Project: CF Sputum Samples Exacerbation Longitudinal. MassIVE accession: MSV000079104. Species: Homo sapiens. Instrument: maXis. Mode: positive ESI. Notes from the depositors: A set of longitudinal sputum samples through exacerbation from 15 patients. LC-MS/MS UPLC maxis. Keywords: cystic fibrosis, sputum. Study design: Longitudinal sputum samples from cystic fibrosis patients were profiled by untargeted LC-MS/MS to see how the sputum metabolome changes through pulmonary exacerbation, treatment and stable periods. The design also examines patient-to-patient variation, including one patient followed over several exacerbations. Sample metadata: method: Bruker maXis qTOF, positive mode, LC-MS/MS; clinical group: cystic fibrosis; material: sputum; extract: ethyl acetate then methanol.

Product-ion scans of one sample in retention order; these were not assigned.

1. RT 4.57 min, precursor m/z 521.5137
144.078; 605 | 166.091; 705 | 188.102; 581 | 192.096; 381 | 199.100; 376 | 215.232; 452 | 221.139; 510 | 232.127; 647 |
263.145; 381 | 279.817; 428 | 302.169; 381 | 340.679; 400 | 395.485; 562 | 396.195; 462 | 451.498; 1000 | 498.500; 967 |
504.833; 390 | 507.494; 586

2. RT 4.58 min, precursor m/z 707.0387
124.080; 340 | 133.089; 330 | 173.129; 303 | 197.052; 335 | 218.099; 314 | 229.160; 1000 | 254.138; 319 | 274.152; 330 |
373.197; 335 | 406.265; 356 | 447.790; 340 | 550.931; 335 | 562.426; 314 | 596.071; 394 | 606.774; 319 | 613.928; 314 |
641.616; 335 | 644.025; 362

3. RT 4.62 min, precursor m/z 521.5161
120.079; 416 | 133.086; 416 | 199.122; 428 | 236.133; 416 | 280.160; 453 | 342.935; 416 | 349.173; 447 | 368.893; 435 |
397.484; 422 | 398.873; 428 | 435.859; 428 | 443.006; 416 | 443.421; 428 | 451.492; 1000 | 498.501; 813 | 507.507; 677 |
508.005; 466 | 510.964; 534

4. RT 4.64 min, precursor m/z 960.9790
121.086; 397 | 136.083; 1000 | 185.168; 390 | 204.086; 412 | 205.083; 375 | 219.139; 485 | 242.151; 382 | 269.187; 537 |
287.176; 397 | 292.113; 404 | 331.192; 375 | 428.174; 419 | 458.248; 360 | 636.359; 434 | 774.431; 441 | 807.661; 427 |
826.302; 559 | 877.901; 382

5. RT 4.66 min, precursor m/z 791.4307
173.033; 472 | 203.107; 456 | 221.126; 400 | 244.131; 416 | 281.150; 1000 | 323.658; 448 | 355.238; 392 | 397.218; 400 |
494.260; 440 | 525.780; 496 | 527.795; 416 | 599.823; 472 | 600.906; 440 | 605.251; 448 | 644.867; 424 | 651.763; 400 |
663.794; 416 | 667.830; 392

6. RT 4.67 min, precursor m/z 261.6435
147.965; 255 | 162.935; 235 | 162.973; 235 | 188.935; 231 | 196.940; 278 | 200.927; 553 | 202.928; 243 | 203.031; 259 |
212.923; 235 | 213.941; 274 | 218.944; 290 | 222.941; 298 | 231.112; 235 | 236.952; 1000 | 237.943; 561 | 245.932; 278 |
254.964; 337 | 256.959; 349

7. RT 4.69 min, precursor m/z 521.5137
133.090; 876 | 144.078; 1000 | 187.096; 471 | 199.111; 627 | 232.127; 503 | 235.801; 438 | 247.125; 484 | 265.152; 490 |
292.917; 497 | 337.169; 477 | 392.881; 739 | 393.474; 477 | 395.485; 745 | 442.494; 634 | 454.171; 444 | 480.488; 654 |
507.500; 595 | 508.017; 497

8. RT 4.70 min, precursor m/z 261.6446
133.982; 181 | 143.999; 238 | 152.023; 163 | 152.957; 171 | 164.974; 179 | 178.125; 181 | 184.943; 166 | 200.929; 288 |
202.954; 163 | 218.939; 236 | 231.948; 166 | 236.950; 1000 | 238.961; 194 | 239.954; 171 | 242.963; 179 | 252.925; 174 |
254.962; 521 | 259.981; 184

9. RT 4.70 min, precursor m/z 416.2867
135.009; 634 | 162.092; 1000 | 171.036; 571 | 196.951; 634 | 214.914; 562 | 230.158; 956 | 240.932; 571 | 242.935; 706 |
256.881; 527 | 295.850; 562 | 297.280; 527 | 298.840; 598 | 302.899; 616 | 309.877; 643 | 320.394; 750 | 339.916; 536 |
357.876; 544 | 405.691; 634

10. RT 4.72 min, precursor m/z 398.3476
194.910; 207 | 195.062; 214 | 212.920; 458 | 246.928; 269 | 249.943; 244 | 269.919; 251 | 278.926; 244 | 283.907; 310 |
291.903; 207 | 296.861; 251 | 300.866; 443 | 336.897; 225 | 344.903; 236 | 354.916; 207 | 356.248; 258 | 361.867; 266 |
383.909; 225 | 398.346; 1000

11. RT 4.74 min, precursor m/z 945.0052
159.092; 412 | 345.198; 522 | 346.189; 456 | 395.178; 515 | 421.222; 368 | 424.180; 353 | 443.261; 434 | 503.322; 404 |
550.249; 368 | 753.818; 412 | 775.168; 559 | 798.215; 463 | 798.665; 456 | 827.590; 536 | 853.089; 463 | 857.699; 375 |
916.480; 515 | 945.010; 1000

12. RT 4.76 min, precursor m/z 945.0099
96.107; 319 | 120.086; 532 | 168.071; 390 | 169.063; 426 | 205.089; 397 | 335.705; 411 | 515.920; 454 | 645.372; 312 |
672.369; 404 | 702.354; 447 | 721.304; 390 | 759.588; 376 | 804.192; 475 | 816.969; 369 | 835.233; 326 | 846.695; 333 |
871.668; 419 | 945.017; 1000

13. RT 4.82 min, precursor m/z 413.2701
200.137; 437 | 262.899; 517 | 272.899; 450 | 284.850; 450 | 292.907; 483 | 310.917; 510 | 316.853; 464 | 317.373; 424 |
319.024; 444 | 334.867; 1000 | 340.900; 437 | 342.839; 450 | 348.363; 424 | 351.359; 437 | 368.890; 623 | 369.884; 417 |
370.889; 689 | 409.867; 450

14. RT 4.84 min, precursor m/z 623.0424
102.073; 313 | 121.086; 270 | 169.146; 400 | 187.150; 287 | 188.102; 304 | 285.136; 274 | 423.303; 296 | 445.275; 335 |
445.796; 374 | 470.266; 291 | 478.029; 343 | 490.312; 287 | 491.039; 270 | 498.290; 291 | 540.012; 517 | 541.823; 283 |
602.336; 304 | 623.044; 1000

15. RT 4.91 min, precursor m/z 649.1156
102.067; 571 | 149.136; 536 | 186.128; 509 | 203.093; 616 | 217.150; 634 | 243.131; 544 | 245.135; 884 | 246.137; 544 |
344.178; 544 | 397.365; 571 | 422.174; 527 | 441.257; 544 | 442.269; 1000 | 462.758; 509 | 493.888; 589 | 534.335; 634 |
574.745; 544 | 626.358; 527

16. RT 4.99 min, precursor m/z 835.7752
129.107; 435 | 203.105; 1000 | 204.084; 473 | 300.673; 397 | 354.181; 427 | 365.377; 397 | 401.218; 435 | 422.231; 450 |
558.333; 519 | 583.350; 420 | 590.293; 397 | 627.653; 489 | 652.211; 389 | 674.905; 542 | 678.249; 458 | 724.204; 405 |
746.736; 427 | 758.135; 443

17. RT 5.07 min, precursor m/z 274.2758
106.089; 385 | 152.955; 571 | 168.925; 503 | 176.938; 428 | 203.894; 397 | 213.243; 416 | 216.941; 509 | 217.944; 428 |
220.006; 428 | 224.889; 435 | 230.242; 379 | 230.934; 658 | 234.953; 826 | 237.930; 416 | 238.873; 385 | 256.266; 1000 |
267.922; 447 | 274.279; 895

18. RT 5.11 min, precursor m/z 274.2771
106.087; 948 | 124.993; 609 | 134.942; 609 | 152.957; 748 | 157.017; 522 | 158.932; 843 | 165.885; 583 | 173.937; 513 |
192.945; 661 | 194.932; 644 | 198.931; 530 | 200.950; 635 | 212.927; 557 | 212.946; 626 | 216.888; 548 | 230.935; 809 |
256.261; 730 | 274.274; 1000

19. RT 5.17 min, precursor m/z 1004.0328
186.068; 137 | 190.053; 140 | 225.166; 170 | 250.172; 160 | 279.145; 167 | 354.822; 137 | 367.156; 163 | 409.166; 153 |
671.791; 127 | 745.149; 233 | 790.900; 190 | 807.192; 150 | 816.452; 177 | 838.365; 153 | 870.687; 133 | 911.606; 160 |
944.000; 1000 | 945.034; 127

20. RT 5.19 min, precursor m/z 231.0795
113.082; 561 | 115.972; 1000 | 124.980; 508 | 127.010; 455 | 128.953; 439 | 140.918; 795 | 147.061; 545 | 155.001; 485 |
157.042; 477 | 168.929; 447 | 173.019; 530 | 175.961; 538 | 176.080; 553 | 182.914; 538 | 200.951; 901 | 210.941; 462 |
215.948; 568 | 223.018; 515

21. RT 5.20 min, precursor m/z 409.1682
204.918; 161 | 237.095; 149 | 245.922; 135 | 297.226; 135 | 302.888; 163 | 314.854; 147 | 326.903; 151 | 328.986; 161 |
332.798; 167 | 334.241; 163 | 334.864; 138 | 344.902; 142 | 350.874; 186 | 352.881; 140 | 353.874; 135 | 365.842; 165 |
370.890; 323 | 409.163; 1000

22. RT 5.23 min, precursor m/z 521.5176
187.096; 684 | 366.390; 705 | 386.862; 674 | 424.483; 674 | 428.849; 737 | 432.368; 695 | 433.958; 716 | 442.495; 1000 |
442.975; 684 | 446.855; 684 | 451.493; 916 | 483.912; 758 | 491.476; 674 | 493.251; 779 | 498.498; 1000 | 498.986; 684 |
507.512; 811 | 509.283; 695

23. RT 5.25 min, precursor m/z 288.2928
97.993; 381 | 106.088; 1000 | 130.893; 482 | 164.976; 468 | 169.952; 439 | 176.905; 417 | 176.942; 388 | 192.950; 576 |
194.915; 396 | 207.952; 417 | 218.936; 388 | 222.947; 388 | 224.929; 417 | 239.939; 1000 | 252.966; 525 | 258.897; 396 |
264.910; 417 | 288.296; 568

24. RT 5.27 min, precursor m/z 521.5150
213.164; 302 | 227.109; 312 | 351.841; 318 | 370.876; 396 | 386.987; 292 | 389.882; 318 | 394.833; 318 | 395.482; 365 |
404.149; 328 | 405.840; 318 | 413.274; 344 | 423.820; 333 | 442.493; 776 | 451.490; 328 | 466.834; 302 | 488.463; 344 |
507.501; 1000 | 508.161; 385

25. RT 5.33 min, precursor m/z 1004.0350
120.080; 341 | 135.005; 290 | 197.072; 438 | 220.154; 318 | 294.124; 307 | 302.162; 398 | 456.286; 392 | 459.958; 295 |
776.393; 284 | 797.670; 307 | 824.804; 261 | 843.617; 568 | 848.230; 290 | 855.677; 261 | 944.002; 1000 | 944.190; 278 |
944.972; 256 | 945.036; 489

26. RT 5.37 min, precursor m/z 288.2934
102.092; 128 | 103.095; 260 | 106.087; 612 | 109.066; 159 | 114.918; 218 | 134.100; 128 | 143.053; 130 | 151.969; 187 |
192.905; 126 | 201.050; 126 | 213.961; 130 | 216.930; 128 | 219.923; 126 | 226.252; 134 | 237.884; 134 | 244.265; 174 |
270.281; 229 | 288.292; 1000

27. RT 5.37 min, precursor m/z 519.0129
114.062; 435 | 257.158; 405 | 285.142; 420 | 337.264; 473 | 395.484; 878 | 413.817; 389 | 416.851; 412 | 424.479; 473 |
441.311; 435 | 442.489; 496 | 451.503; 1000 | 452.862; 664 | 454.923; 397 | 459.002; 527 | 469.198; 588 | 479.492; 427 |
480.495; 481 | 507.504; 611

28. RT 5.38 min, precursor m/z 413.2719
129.104; 568 | 130.088; 374 | 156.945; 394 | 240.895; 478 | 278.866; 406 | 284.148; 426 | 291.900; 394 | 314.856; 510 |
317.848; 465 | 333.875; 413 | 334.866; 484 | 350.892; 562 | 352.879; 536 | 358.890; 406 | 368.895; 478 | 369.873; 432 |
369.907; 445 | 370.888; 1000

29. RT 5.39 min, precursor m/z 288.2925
119.088; 308 | 123.122; 318 | 152.947; 303 | 157.015; 303 | 160.990; 308 | 162.080; 384 | 192.945; 293 | 194.915; 369 |
203.916; 384 | 211.879; 288 | 214.885; 318 | 219.923; 399 | 229.123; 323 | 231.893; 288 | 234.934; 414 | 245.118; 283 |
270.283; 682 | 288.293; 1000

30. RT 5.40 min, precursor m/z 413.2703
103.057; 207 | 107.094; 279 | 119.085; 1000 | 161.094; 221 | 254.872; 221 | 286.943; 228 | 292.913; 307 | 297.894; 224 |
314.859; 283 | 316.850; 297 | 335.864; 221 | 350.880; 300 | 352.868; 341 | 357.873; 231 | 368.882; 514 | 369.907; 290 |
370.884; 334 | 383.932; 262

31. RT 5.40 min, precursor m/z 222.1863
115.010; 292 | 116.932; 230 | 119.969; 210 | 123.102; 249 | 134.944; 1000 | 140.957; 335 | 142.977; 230 | 152.953; 346 |
159.949; 214 | 172.970; 269 | 176.986; 666 | 180.950; 366 | 182.951; 292 | 188.975; 226 | 199.999; 210 | 208.940; 214 |
212.923; 214 | 216.973; 237

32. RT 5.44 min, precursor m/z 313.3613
129.069; 198 | 158.927; 240 | 159.119; 236 | 163.110; 208 | 174.896; 191 | 178.912; 201 | 196.915; 201 | 224.911; 351 |
232.937; 194 | 236.039; 299 | 242.931; 222 | 260.914; 205 | 278.914; 201 | 282.915; 215 | 296.334; 1000 | 296.364; 212 |
297.336; 531 | 299.911; 208

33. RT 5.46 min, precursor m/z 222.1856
116.937; 447 | 120.954; 433 | 122.949; 373 | 126.938; 453 | 130.002; 427 | 134.942; 1000 | 140.956; 613 | 145.945; 427 |
146.923; 613 | 158.974; 767 | 159.969; 373 | 168.975; 687 | 170.971; 360 | 174.998; 473 | 176.982; 413 | 193.944; 493 |
199.932; 400 | 209.940; 533

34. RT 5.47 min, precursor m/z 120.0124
106.066; 1000

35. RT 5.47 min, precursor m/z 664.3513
101.072; 351 | 158.966; 377 | 187.145; 851 | 188.145; 383 | 215.140; 1000 | 216.144; 351 | 232.166; 416 | 343.204; 695 |
343.235; 409 | 351.165; 442 | 457.771; 416 | 487.285; 351 | 534.933; 403 | 540.767; 357 | 567.909; 364 | 576.784; 344 |
588.742; 357 | 626.328; 338

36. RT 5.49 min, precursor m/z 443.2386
163.159; 77 | 183.118; 73 | 242.935; 69 | 259.080; 74 | 294.336; 70 | 298.902; 64 | 316.912; 87 | 319.166; 80 |
321.856; 77 | 328.881; 70 | 333.826; 69 | 338.889; 67 | 354.830; 70 | 366.882; 72 | 381.852; 64 | 382.872; 75 |
413.197; 134 | 443.240; 1000

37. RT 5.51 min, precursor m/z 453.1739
218.924; 436 | 255.870; 386 | 256.826; 393 | 267.082; 514 | 308.904; 407 | 311.150; 379 | 314.070; 414 | 341.874; 436 |
352.872; 750 | 364.868; 386 | 368.894; 407 | 373.864; 400 | 389.863; 393 | 409.178; 743 | 410.180; 1000 | 412.215; 421 |
437.352; 457 | 441.060; 421

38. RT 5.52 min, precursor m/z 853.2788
143.120; 100 | 203.033; 137 | 203.106; 88 | 236.165; 88 | 331.186; 96 | 331.209; 220 | 383.160; 86 | 437.123; 109 |
437.195; 1000 | 438.202; 263 | 439.227; 156 | 630.264; 92 | 642.796; 94 | 651.388; 103 | 667.779; 90 | 734.734; 109 |
749.763; 88 | 784.666; 98

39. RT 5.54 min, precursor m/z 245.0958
60.944; 342 | 107.088; 466 | 110.986; 352 | 120.076; 528 | 135.083; 1000 | 141.044; 409 | 143.995; 352 | 154.051; 368 |
168.949; 373 | 169.053; 352 | 173.933; 383 | 177.008; 580 | 178.057; 539 | 181.072; 332 | 194.912; 347 | 203.922; 415 |
209.948; 368 | 222.945; 383

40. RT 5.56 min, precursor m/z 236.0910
107.087; 652 | 122.031; 475 | 140.987; 475 | 146.916; 517 | 164.928; 652 | 167.115; 551 | 182.938; 720 | 188.938; 491 |
195.110; 585 | 196.963; 559 | 198.917; 831 | 200.927; 898 | 200.949; 1000 | 211.998; 576 | 212.961; 525 | 219.006; 508 |
222.947; 483 | 231.945; 602

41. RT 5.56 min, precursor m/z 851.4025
129.990; 82 | 158.966; 142 | 185.127; 73 | 211.152; 67 | 326.177; 64 | 330.207; 67 | 413.307; 67 | 422.182; 64 |
437.199; 1000 | 437.839; 73 | 438.205; 229 | 439.206; 136 | 440.935; 64 | 571.187; 68 | 582.289; 65 | 750.630; 71 |
848.422; 72 | 848.990; 78

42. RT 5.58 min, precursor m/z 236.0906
99.987; 644 | 100.990; 491 | 102.015; 500 | 107.088; 1000 | 108.094; 483 | 111.020; 619 | 121.020; 517 | 134.101; 551 |
135.063; 483 | 135.080; 848 | 156.985; 602 | 173.936; 610 | 174.936; 576 | 188.031; 602 | 194.957; 644 | 198.939; 771 |
200.949; 949 | 209.948; 568

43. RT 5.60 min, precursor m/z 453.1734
119.088; 605 | 168.004; 633 | 218.924; 532 | 240.053; 624 | 246.009; 542 | 249.965; 605 | 270.921; 615 | 306.934; 532 |
320.880; 633 | 329.893; 550 | 334.864; 560 | 367.873; 899 | 370.890; 542 | 372.859; 761 | 396.980; 523 | 413.270; 596 |
419.900; 615 | 453.172; 1000

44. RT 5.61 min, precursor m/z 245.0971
87.018; 184 | 98.977; 369 | 105.072; 270 | 107.085; 823 | 110.975; 494 | 119.090; 290 | 124.035; 278 | 133.066; 278 |
135.082; 1000 | 136.993; 241 | 140.989; 317 | 142.048; 332 | 155.004; 275 | 159.000; 248 | 172.064; 221 | 178.059; 339 |
209.052; 248 | 233.045; 211

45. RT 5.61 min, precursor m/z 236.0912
107.085; 443 | 110.978; 812 | 124.991; 386 | 128.987; 381 | 131.000; 392 | 133.042; 642 | 135.083; 1000 | 140.988; 614 |
154.952; 409 | 173.937; 381 | 178.087; 369 | 181.072; 443 | 182.933; 381 | 185.014; 381 | 191.944; 375 | 198.922; 807 |
201.000; 392 | 202.943; 358

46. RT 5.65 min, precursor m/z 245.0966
95.091; 193 | 107.085; 356 | 114.035; 323 | 135.084; 1000 | 135.114; 239 | 140.988; 251 | 142.053; 269 | 156.051; 199 |
159.001; 218 | 170.019; 218 | 204.841; 196 | 205.155; 254 | 214.130; 251 | 214.146; 323 | 222.950; 251 | 223.157; 417 |
231.951; 196 | 233.052; 347

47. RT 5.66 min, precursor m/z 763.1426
104.053; 247 | 159.074; 268 | 187.144; 456 | 215.101; 234 | 215.142; 1000 | 216.141; 230 | 394.268; 234 | 435.689; 251 |
437.202; 226 | 453.167; 393 | 555.871; 234 | 622.752; 264 | 626.946; 247 | 633.846; 239 | 653.746; 255 | 655.361; 239 |
690.348; 222 | 696.112; 226

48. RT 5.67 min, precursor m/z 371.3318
107.084; 99 | 122.111; 121 | 123.118; 110 | 138.140; 130 | 194.912; 106 | 211.206; 150 | 222.908; 115 | 225.089; 114 |
235.001; 119 | 268.267; 1000 | 269.267; 258 | 269.937; 103 | 270.279; 112 | 283.079; 103 | 309.870; 104 | 330.880; 108 |
337.875; 124 | 354.888; 108

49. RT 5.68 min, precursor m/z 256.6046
107.087; 406 | 110.975; 216 | 120.031; 263 | 125.949; 212 | 134.945; 284 | 135.082; 414 | 158.930; 410 | 172.172; 216 |
181.066; 219 | 198.916; 299 | 213.920; 234 | 215.925; 241 | 230.928; 259 | 233.016; 227 | 234.943; 1000 | 237.945; 219 |
252.061; 227 | 252.958; 227

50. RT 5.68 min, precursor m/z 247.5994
96.027; 286 | 98.976; 973 | 107.085; 1000 | 119.088; 672 | 123.038; 321 | 124.995; 262 | 134.047; 259 | 135.082; 876 |
140.987; 645 | 147.039; 297 | 155.000; 402 | 169.055; 583 | 172.060; 328 | 178.059; 259 | 191.945; 270 | 205.942; 317 |
208.963; 305 | 245.058; 262

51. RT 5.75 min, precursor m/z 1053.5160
129.053; 327 | 131.054; 241 | 190.962; 322 | 340.169; 256 | 357.997; 281 | 358.174; 1000 | 359.175; 608 | 425.227; 281 |
437.223; 266 | 438.219; 312 | 471.275; 276 | 512.250; 744 | 584.371; 256 | 880.456; 332 | 928.163; 246 | 949.695; 261 |
982.816; 296 | 995.673; 256

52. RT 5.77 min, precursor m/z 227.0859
101.951; 313 | 107.086; 1000 | 111.020; 333 | 114.028; 328 | 118.962; 278 | 131.979; 354 | 133.037; 303 | 135.080; 303 |
149.061; 409 | 158.092; 303 | 165.931; 328 | 169.058; 303 | 173.924; 283 | 179.930; 333 | 189.042; 278 | 191.940; 550 |
192.943; 424 | 209.951; 394

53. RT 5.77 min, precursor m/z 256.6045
98.977; 708 | 106.026; 428 | 107.087; 1000 | 119.084; 780 | 133.042; 423 | 135.082; 905 | 136.085; 649 | 140.987; 512 |
169.055; 393 | 175.091; 399 | 184.094; 607 | 195.908; 470 | 196.977; 488 | 211.011; 428 | 222.950; 428 | 224.922; 428 |
234.944; 518 | 236.945; 643

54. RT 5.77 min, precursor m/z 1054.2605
129.049; 183 | 269.118; 189 | 341.153; 156 | 358.177; 1000 | 359.181; 395 | 360.193; 196 | 437.196; 229 | 438.177; 163 |
471.266; 153 | 509.750; 189 | 584.332; 150 | 595.780; 153 | 659.330; 146 | 891.986; 150 | 929.843; 203 | 943.966; 153 |
967.664; 140 | 981.824; 176

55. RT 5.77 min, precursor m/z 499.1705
110.974; 582 | 185.012; 765 | 198.135; 464 | 203.024; 536 | 233.054; 915 | 234.053; 575 | 247.059; 686 | 251.059; 765 |
283.089; 536 | 293.077; 484 | 319.089; 1000 | 337.104; 575 | 365.092; 575 | 387.164; 516 | 397.353; 458 | 437.187; 510 |
453.165; 732 | 471.171; 490

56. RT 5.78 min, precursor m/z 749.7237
132.102; 231 | 249.161; 1000 | 250.166; 236 | 259.154; 352 | 277.156; 879 | 278.155; 251 | 279.178; 342 | 333.245; 281 |
337.111; 337 | 339.134; 226 | 437.212; 402 | 518.331; 261 | 524.786; 221 | 595.187; 261 | 655.789; 342 | 679.058; 231 |
747.427; 226 | 747.607; 241

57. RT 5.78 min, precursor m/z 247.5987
98.974; 331 | 103.944; 162 | 105.072; 352 | 107.085; 1000 | 108.092; 179 | 110.974; 348 | 114.035; 190 | 115.031; 164 |
116.024; 171 | 135.082; 924 | 136.990; 176 | 140.986; 412 | 155.003; 605 | 169.053; 264 | 185.013; 226 | 189.096; 190 |
191.945; 164 | 194.943; 164

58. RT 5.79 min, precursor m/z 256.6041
91.057; 425 | 98.976; 767 | 107.087; 1000 | 110.975; 641 | 131.085; 413 | 135.081; 767 | 140.990; 503 | 160.051; 407 |
169.057; 725 | 178.060; 407 | 181.074; 725 | 186.046; 419 | 192.033; 413 | 201.016; 449 | 216.934; 641 | 221.932; 419 |
232.932; 431 | 238.953; 521

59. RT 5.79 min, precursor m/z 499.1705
185.012; 388 | 203.014; 319 | 203.034; 480 | 226.959; 341 | 231.018; 561 | 233.042; 366 | 247.065; 461 | 249.082; 319 |
277.074; 308 | 289.077; 377 | 319.090; 590 | 337.103; 1000 | 355.105; 399 | 365.091; 835 | 366.108; 333 | 437.200; 571 |
453.164; 571 | 471.175; 670

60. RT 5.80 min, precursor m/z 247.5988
98.976; 327 | 105.072; 198 | 107.087; 687 | 110.977; 246 | 112.991; 141 | 123.039; 94 | 124.990; 190 | 128.985; 160 |
132.046; 111 | 134.027; 104 | 135.082; 1000 | 140.986; 344 | 149.034; 133 | 156.046; 109 | 163.060; 114 | 169.054; 202 |
185.011; 102 | 233.052; 99

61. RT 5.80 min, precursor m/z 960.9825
135.005; 436 | 239.840; 373 | 274.081; 609 | 311.259; 455 | 437.200; 1000 | 438.193; 536 | 439.190; 464 | 445.266; 382 |
469.280; 464 | 516.331; 382 | 518.291; 345 | 549.340; 354 | 594.387; 354 | 705.818; 509 | 823.855; 455 | 834.980; 482 |
876.675; 600 | 958.720; 418

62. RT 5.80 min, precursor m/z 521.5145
152.954; 246 | 215.145; 285 | 299.053; 276 | 325.939; 254 | 335.272; 268 | 367.152; 316 | 428.866; 268 | 437.196; 430 |
442.493; 1000 | 451.501; 404 | 451.977; 263 | 454.833; 373 | 474.901; 272 | 480.481; 610 | 480.984; 250 | 498.663; 276 |
500.825; 254 | 519.350; 324

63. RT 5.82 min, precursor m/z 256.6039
107.086; 619 | 115.031; 242 | 133.046; 262 | 135.051; 262 | 135.081; 1000 | 143.003; 242 | 145.021; 266 | 161.061; 310 |
169.053; 250 | 185.913; 345 | 186.905; 286 | 202.979; 246 | 210.993; 250 | 215.048; 282 | 220.886; 246 | 221.929; 250 |
222.929; 270 | 252.951; 425

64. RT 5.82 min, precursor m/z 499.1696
185.017; 575 | 193.055; 507 | 217.058; 940 | 231.029; 589 | 235.075; 500 | 247.066; 798 | 251.061; 709 | 253.078; 522 |
265.076; 627 | 269.073; 754 | 275.064; 694 | 293.070; 858 | 311.095; 522 | 319.088; 612 | 365.090; 1000 | 438.197; 522 |
471.176; 866 | 472.177; 709

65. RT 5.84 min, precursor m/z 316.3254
106.090; 839 | 127.026; 449 | 133.042; 466 | 135.081; 856 | 136.096; 704 | 170.965; 500 | 186.014; 525 | 214.920; 1000 |
215.896; 678 | 246.941; 695 | 250.944; 500 | 253.891; 458 | 254.945; 458 | 262.954; 441 | 268.916; 669 | 269.929; 466 |
273.172; 458 | 316.326; 992

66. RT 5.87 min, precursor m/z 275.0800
107.085; 584 | 110.978; 233 | 123.034; 240 | 133.065; 247 | 134.942; 416 | 135.083; 1000 | 140.051; 243 | 145.016; 216 |
150.047; 304 | 169.052; 625 | 173.929; 223 | 178.053; 233 | 180.948; 375 | 223.991; 230 | 230.938; 331 | 234.950; 260 |
251.063; 297 | 271.940; 257

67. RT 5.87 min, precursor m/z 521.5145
173.019; 138 | 181.152; 122 | 211.066; 147 | 299.038; 178 | 337.279; 1000 | 338.278; 340 | 384.146; 153 | 385.368; 133 |
424.484; 249 | 427.803; 153 | 436.042; 153 | 443.006; 142 | 460.483; 129 | 472.801; 147 | 472.873; 131 | 489.493; 133 |
498.500; 138 | 519.364; 202

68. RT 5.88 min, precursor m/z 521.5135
184.075; 727 | 301.187; 448 | 337.277; 760 | 338.274; 559 | 368.974; 455 | 394.114; 513 | 399.005; 442 | 423.815; 448 |
424.469; 786 | 437.169; 428 | 442.496; 1000 | 446.510; 442 | 451.501; 428 | 466.822; 468 | 469.508; 442 | 480.485; 773 |
498.499; 682 | 516.508; 448

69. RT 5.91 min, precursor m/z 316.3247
102.930; 158 | 106.090; 173 | 110.995; 168 | 128.987; 161 | 134.941; 334 | 135.080; 289 | 140.968; 156 | 180.948; 203 |
184.073; 178 | 210.976; 153 | 222.926; 151 | 230.121; 249 | 237.878; 151 | 254.303; 151 | 270.924; 256 | 272.297; 156 |
298.316; 224 | 316.325; 1000

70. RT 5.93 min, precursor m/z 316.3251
102.093; 150 | 106.085; 156 | 134.944; 167 | 135.083; 148 | 162.922; 152 | 194.910; 134 | 205.040; 145 | 217.871; 148 |
217.897; 192 | 240.877; 145 | 255.924; 154 | 259.907; 176 | 260.896; 150 | 263.910; 170 | 273.317; 139 | 298.315; 557 |
299.322; 139 | 316.322; 1000

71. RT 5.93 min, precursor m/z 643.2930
131.086; 258 | 138.065; 236 | 162.080; 223 | 166.039; 258 | 177.000; 240 | 213.153; 283 | 233.080; 245 | 283.023; 777 |
313.293; 215 | 314.293; 266 | 365.157; 227 | 401.271; 412 | 421.295; 219 | 463.236; 335 | 466.331; 266 | 481.241; 459 |
626.273; 236 | 643.293; 1000

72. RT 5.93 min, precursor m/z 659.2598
154.944; 135 | 344.137; 155 | 432.811; 148 | 453.184; 148 | 478.995; 220 | 479.194; 653 | 480.198; 365 | 486.077; 155 |
497.205; 1000 | 498.214; 383 | 500.380; 135 | 522.277; 135 | 545.758; 161 | 552.787; 148 | 569.765; 140 | 583.870; 137 |
612.918; 135 | 641.495; 166

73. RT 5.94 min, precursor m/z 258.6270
109.107; 306 | 135.085; 406 | 136.930; 479 | 148.057; 292 | 157.962; 288 | 178.061; 315 | 178.996; 297 | 194.912; 416 |
199.920; 292 | 200.927; 434 | 210.970; 434 | 214.900; 297 | 218.080; 292 | 218.942; 730 | 234.940; 580 | 236.949; 1000 |
252.955; 311 | 254.960; 397

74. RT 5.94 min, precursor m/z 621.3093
98.986; 408 | 104.106; 408 | 117.075; 458 | 123.126; 478 | 135.088; 376 | 145.098; 376 | 157.020; 427 | 163.151; 382 |
171.119; 592 | 264.260; 465 | 361.275; 783 | 362.273; 726 | 441.227; 382 | 475.990; 478 | 540.011; 1000 | 551.782; 376 |
558.022; 376 | 583.135; 446
